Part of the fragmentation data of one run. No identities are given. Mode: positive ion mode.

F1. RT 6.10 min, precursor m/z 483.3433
<moz>95.084 149.094 159.116 167.977 184.072 185.987 216.983 299.262 339.280 423.191 424.189 441.196 465.294 466.300 481.289 483.344</moz>
<i>3 6 2 3 8 2 5 3 2 17 4 2 5 2 10 100</i>

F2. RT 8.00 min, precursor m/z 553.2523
<moz>550.628 551.353 551.636 553.255</moz>
<i>43 5 20 100</i>

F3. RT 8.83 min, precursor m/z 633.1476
<moz>184.884 223.057 226.949 283.263 329.244 331.108 633.150</moz>
<i>8 5 6 7 8 5 100</i>

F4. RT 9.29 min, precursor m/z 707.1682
<moz>184.885 200.951 266.999 283.054 401.302 427.316 538.509 705.449 707.169</moz>
<i>3 2 2 2 3 3 2 2 100</i>

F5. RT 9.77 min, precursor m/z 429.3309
<moz>80.948 90.976 158.962 165.089 184.887 226.947 427.300 429.331</moz>
<i>2 7 14 2 3 2 4 100</i>

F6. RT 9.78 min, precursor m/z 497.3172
<moz>90.974 158.963 184.887 187.032 195.094 226.952 429.330 430.333 494.566</moz>
<i>8 20 3 6 3 11 100 26 9</i>

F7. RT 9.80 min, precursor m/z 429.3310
<moz>90.975 155.066 158.962 184.886 226.951 311.295 427.301 427.344 429.330</moz>
<i>32 3 29 10 15 5 12 5 100</i>

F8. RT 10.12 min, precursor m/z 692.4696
<moz>158.963 200.946 216.920 218.918 226.949 352.797 352.895 471.341 689.487 689.578 692.464</moz>
<i>15 10 32 9 64 6 13 7 5 5 100</i>

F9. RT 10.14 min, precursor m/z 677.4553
<moz>80.947 158.962 200.950 216.921 226.952 336.925 538.518 675.433 677.455</moz>
<i>8 7 44 16 15 7 12 6 100</i>

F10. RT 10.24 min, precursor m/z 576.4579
<moz>90.976 132.987 158.960 184.891 216.919 218.916 226.948 267.270 334.234 573.418 573.490 574.426 576.459</moz>
<i>7 5 7 5 10 5 12 6 7 6 6 5 100</i>

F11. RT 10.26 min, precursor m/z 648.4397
<moz>90.975 158.961 200.949 216.919 226.948 252.874 310.839 310.937 645.453 645.499 646.504 648.442</moz>
<i>4 8 4 9 14 4 4 3 4 3 3 100</i>

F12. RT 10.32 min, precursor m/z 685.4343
<moz>90.975 158.961 193.081 200.950 216.920 218.917 226.951 352.797 457.366 485.361 618.468 682.130 682.466 682.793 683.138 683.440 683.534 685.436</moz>
<i>9 16 6 5 40 18 36 4 4 8 5 7 19 8 10 8 4 100</i>

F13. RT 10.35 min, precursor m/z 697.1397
<moz>90.975 123.040 158.962 161.016 200.952 216.920 218.917 226.950 311.292 326.900 354.898 362.930 389.221 695.373 697.136</moz>
<i>16 6 23 6 18 23 19 86 20 7 10 9 6 6 100</i>

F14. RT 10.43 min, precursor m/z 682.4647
<moz>90.975 158.966 200.952 216.921 218.916 226.951 237.106 311.290 325.283 342.865 352.898 362.857 679.414 680.452 682.462</moz>
<i>9 14 7 56 10 47 6 6 6 6 13 6 6 7 100</i>

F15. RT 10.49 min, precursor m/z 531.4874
<moz>90.975 158.962 200.949 206.050 226.951 528.421 529.412 529.467 531.485</moz>
<i>6 14 4 1 8 1 2 1 100</i>

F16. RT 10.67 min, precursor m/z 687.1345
<moz>90.976 140.067 158.962 200.953 216.919 218.920 226.949 627.572 684.643 685.437 685.568 687.134</moz>
<i>3 3 5 3 12 9 12 4 3 78 5 100</i>

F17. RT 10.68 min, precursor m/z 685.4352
<moz>90.977 158.963 216.921 218.918 226.951 284.991 315.154 343.222 682.450 683.429 683.657 685.437</moz>
<i>8 22 29 14 22 3 3 6 5 4 4 100</i>

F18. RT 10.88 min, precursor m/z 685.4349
<moz>685.435</moz>
<i>100</i>

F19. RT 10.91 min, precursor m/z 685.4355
<moz>685.436</moz>
<i>100</i>

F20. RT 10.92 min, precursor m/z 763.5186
<moz>100.110 101.069 102.073 158.962 200.952 216.921 218.918 226.951 352.898 420.882</moz>
<i>4 100 8 8 3 18 6 45 6 5</i>

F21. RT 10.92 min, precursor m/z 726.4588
<moz>685.435 686.439 687.441</moz>
<i>100 52 12</i>

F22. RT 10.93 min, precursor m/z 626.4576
<moz>90.974 123.038 158.962 200.954 204.100 216.920 217.142 218.919 226.951 232.089 232.131 233.136 234.139 298.969 352.897 610.421 623.034 626.459</moz>
<i>7 5 20 7 21 28 4 10 48 4 100 15 4 4 5 4 14 11</i>

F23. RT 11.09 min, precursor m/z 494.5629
<moz>90.975 123.042 158.962 193.083 226.949 237.109 249.143 270.312 295.018 359.218 494.565</moz>
<i>27 7 67 10 32 5 4 4 4 4 100</i>

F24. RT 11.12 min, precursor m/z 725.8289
<moz>158.962 216.921 226.950 685.436 686.439 687.448 725.827</moz>
<i>6 5 15 100 52 13 33</i>

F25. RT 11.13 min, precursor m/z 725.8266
<moz>216.919 226.950 685.435 686.437 687.442 725.831</moz>
<i>5 8 100 42 14 27</i>

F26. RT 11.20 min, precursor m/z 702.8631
<moz>90.974 158.963 200.950 216.917 226.950 294.936 362.924 430.912</moz>
<i>7 25 8 3 100 6 17 7</i>

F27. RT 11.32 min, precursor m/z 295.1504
<moz>90.975 158.963 179.066 221.116 235.093 237.108 293.130</moz>
<i>100 32 18 6 7 18 4</i>

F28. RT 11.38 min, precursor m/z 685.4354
<moz>90.975 123.037 137.053 158.963 184.884 200.948 216.921 218.917 226.949 251.122 276.947 343.221 479.196 559.518 683.363 683.410 683.633 685.437</moz>
<i>2 1 1 2 1 1 5 3 8 1 1 2 1 2 2 1 2 100</i>

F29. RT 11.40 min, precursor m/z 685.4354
<moz>137.058 140.068 158.963 200.949 216.921 218.916 226.950 276.940 343.222 559.518 683.433 683.639 685.435</moz>
<i>2 1 4 2 5 2 9 1 1 2 2 2 100</i>

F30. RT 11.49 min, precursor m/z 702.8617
<moz>158.962 226.949 294.935 362.924 430.909</moz>
<i>23 100 5 15 6</i>

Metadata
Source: Mus musculus
Mass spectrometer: maXis
Time: day 15
Material: feces
Health: healthy
Method: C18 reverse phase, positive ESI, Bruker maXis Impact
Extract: 50% methanol
Sex: male
Treatment: Salmonella infection
Title: SEED - Mouse Fecal Samples
Keywords: mouse, fecal, CMI, SEED
